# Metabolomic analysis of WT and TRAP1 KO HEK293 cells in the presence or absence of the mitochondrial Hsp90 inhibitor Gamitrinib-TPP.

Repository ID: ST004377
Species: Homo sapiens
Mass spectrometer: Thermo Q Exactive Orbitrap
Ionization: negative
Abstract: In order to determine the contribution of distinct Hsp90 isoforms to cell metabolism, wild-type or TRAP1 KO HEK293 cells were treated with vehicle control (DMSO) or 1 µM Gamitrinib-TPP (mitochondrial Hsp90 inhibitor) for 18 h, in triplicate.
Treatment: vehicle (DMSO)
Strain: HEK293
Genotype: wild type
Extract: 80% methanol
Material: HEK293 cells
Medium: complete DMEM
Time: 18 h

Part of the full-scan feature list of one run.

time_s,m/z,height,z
16,89.025,2.3e6,-
29,89.025,2.2e6,-
36,155.002,2.6e6,-
38,143.108,1.1e6,-
38,166.994,1.1e6,-
40,141.017,4.7e6,-
44,143.108,1.1e6,-
45,127.015,7.0e5,-
48,89.025,2.2e6,-
52,127.015,7.2e5,-
54,166.994,1.1e6,-
61,89.025,2.2e6,-
66,155.002,2.4e6,-
68,166.994,1.1e6,-
69,89.025,2.2e6,-
74,141.017,5.5e6,-
74,155.002,2.3e6,-
74,166.994,1.1e6,-
78,115.077,6.1e5,-
82,143.108,9.4e5,-
84,166.994,1.1e6,-
88,89.025,2.2e6,-
97,155.002,2.2e6,-
97,89.025,2.1e6,-
97,166.994,1.1e6,-
100,141.017,6.0e6,-
101,127.015,6.9e5,-
110,141.017,6.3e6,-
112,127.015,6.8e5,-
119,155.002,2.2e6,-
121,417.323,9.6e6,1
121,393.278,6.6e5,1
122,389.291,4.8e6,1
122,265.148,2.2e6,1
123,166.994,1.2e6,-
123,97.041,8.4e5,-
124,473.219,1.3e6,1
126,283.265,3.9e6,1
126,89.025,2.2e6,-
126,143.108,9.7e5,-
127,141.017,6.2e6,-
127,281.249,5.8e5,1
128,127.015,6.9e5,-
128,114.020,6.8e5,-
129,255.233,6.2e6,1
131,89.025,2.1e6,-
134,227.202,5.3e5,1
138,257.176,9.4e5,1
140,199.171,9.0e5,1
146,141.017,6.5e6,-
149,171.139,1.5e6,1
157,89.025,2.1e6,-
157,157.123,1.0e6,1
165,150.002,5.7e5,1
169,143.108,1.9e6,-
175,127.015,6.8e5,-
186,141.017,6.9e6,-
186,185.028,4.8e5,1
190,129.056,8.4e6,1
190,141.017,7.2e6,-
191,112.986,3.2e7,1
193,166.994,1.1e6,-
201,127.015,7.0e5,-
202,89.025,2.0e6,-
206,127.015,7.3e5,-
211,166.994,1.1e6,-
211,114.020,5.9e5,-
226,141.017,6.9e6,-
245,89.025,2.0e6,-
245,155.002,1.8e6,-
246,127.015,6.7e5,-
254,168.067,1.8e6,-
259,168.067,2.4e6,-
264,353.049,2.9e6,1
264,168.067,2.6e6,1
271,89.025,2.0e6,-
272,166.994,1.1e6,-
276,115.040,2.3e6,-
276,143.108,7.0e5,-
278,166.994,1.1e6,-
284,89.025,2.0e6,-
290,155.002,1.9e6,-
290,112.999,1.3e6,-
290,143.108,7.1e5,-
290,127.015,6.6e5,-
292,111.020,8.4e5,1
296,127.015,6.7e5,-
310,141.017,7.7e6,-
310,155.002,1.8e6,-
313,112.986,7.3e5,-
317,89.025,1.9e6,-
318,166.994,1.1e6,-
325,190.055,1.4e6,1
334,141.017,7.9e6,-
335,143.108,7.3e5,-
335,114.020,5.8e5,-
338,112.986,6.9e5,-
339,155.002,1.8e6,-
339,127.015,6.6e5,-
351,141.017,8.4e6,-
